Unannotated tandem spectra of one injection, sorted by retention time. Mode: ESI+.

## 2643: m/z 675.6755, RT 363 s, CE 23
{"ions": [[184.073, 100], [338.342, 36], [228.970, 32], [185.077, 18], [334.034, 15], [316.949, 15], [165.980, 15], [203.070, 15], [400.206, 14], [192.185, 14], [167.829, 13]]}

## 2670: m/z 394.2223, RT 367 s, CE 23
{"ions": [[228.966, 100], [358.759, 48], [340.106, 42], [383.753, 40], [60.962, 38]]}

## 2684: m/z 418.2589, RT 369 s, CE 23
{"ions": [[228.963, 100], [400.451, 37], [80.939, 36], [65.086, 34]]}

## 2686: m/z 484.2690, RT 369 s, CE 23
{"ions": [[484.274, 100], [89.942, 8], [399.182, 7], [56.059, 7], [88.978, 7], [102.949, 7], [66.990, 6], [417.917, 6], [68.051, 6]]}

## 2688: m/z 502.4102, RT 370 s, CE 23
{"ions": [[299.063, 100], [415.037, 89], [228.960, 43], [281.052, 39], [149.045, 33], [72.043, 31], [359.025, 30], [228.972, 30], [103.113, 29], [221.022, 25]]}

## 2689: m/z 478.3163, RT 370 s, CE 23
{"ions": [[228.967, 100], [265.086, 53], [367.261, 47], [97.956, 46], [305.748, 42]]}

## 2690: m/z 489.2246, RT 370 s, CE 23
{"ions": [[489.225, 100], [433.250, 63], [377.187, 50], [321.125, 2]]}

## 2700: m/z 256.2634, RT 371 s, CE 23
{"ions": [[256.263, 100]]}

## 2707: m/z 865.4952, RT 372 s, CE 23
{"ions": [[865.495, 100], [509.205, 1], [527.213, 1]]}

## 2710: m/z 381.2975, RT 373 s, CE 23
{"ions": [[381.297, 100], [228.965, 9], [334.142, 7], [134.136, 7], [70.018, 6], [101.926, 6]]}

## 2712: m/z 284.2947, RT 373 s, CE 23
{"ions": [[284.294, 100]]}

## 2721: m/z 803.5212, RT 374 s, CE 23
{"ions": [[184.073, 100], [202.078, 22], [785.584, 21], [339.289, 19], [185.077, 12], [385.275, 10], [228.963, 6], [293.226, 5], [803.510, 5], [515.440, 3], [316.298, 3], [99.984, 3], [393.336, 3], [243.791, 3]]}

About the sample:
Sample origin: Homo sapiens
Acquired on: Thermo Orbitrap Exploris 240
Material: cultured fibroblast cells
Treatment: mock infection
Strain: HFF-hTERT fibroblasts
Time: 48 hours post infection
Run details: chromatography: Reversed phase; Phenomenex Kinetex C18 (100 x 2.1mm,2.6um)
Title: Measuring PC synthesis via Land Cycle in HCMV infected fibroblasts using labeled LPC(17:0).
